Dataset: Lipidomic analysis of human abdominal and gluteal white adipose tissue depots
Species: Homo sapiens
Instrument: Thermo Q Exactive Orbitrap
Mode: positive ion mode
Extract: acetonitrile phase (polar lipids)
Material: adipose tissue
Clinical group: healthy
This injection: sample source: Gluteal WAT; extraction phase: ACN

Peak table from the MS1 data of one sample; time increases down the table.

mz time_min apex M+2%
460.295 1.86 4.1e5 -
592.374 1.86 3.5e5 -
336.311 1.86 3.1e5 -
296.259 1.86 2.4e5 -
319.285 1.86 1.9e5 -
320.257 1.86 1.7e5 -
294.879 1.86 1.6e5 -
305.913 1.86 1.3e5 -
372.312 1.86 1.3e5 -
572.437 1.86 1.1e5 -
269.175 1.86 8.2e4 -
557.447 1.86 7.6e4 -
337.274 1.86 7.5e4 -
319.880 1.86 4.0e4 -
330.301 1.86 3.4e4 -
415.390 1.91 4.4e5 -
548.348 1.91 4.3e5 -
420.385 1.91 4.3e5 -
371.327 1.91 4.1e5 -
504.321 1.91 4.1e5 -
424.364 1.91 3.7e5 -
255.232 1.91 2.7e5 -
281.174 1.91 2.2e5 -
374.327 1.91 1.6e5 -
528.412 1.91 1.3e5 -
369.301 1.91 7.4e4 -
379.857 1.91 6.2e4 -
430.390 1.91 5.4e4 -
377.310 1.91 4.0e4 -
254.139 1.91 3.8e4 -
273.185 1.95 4.6e5 -
316.285 1.95 2.1e5 -
484.386 1.95 1.4e5 -
404.820 1.95 3.8e4 -
332.280 2.00 1.5e5 -
440.360 2.00 1.4e5 -
444.333 2.00 1.3e5 -
328.257 2.00 6.0e4 -
623.313 2.04 2.5e5 -
396.333 2.04 1.6e5 -
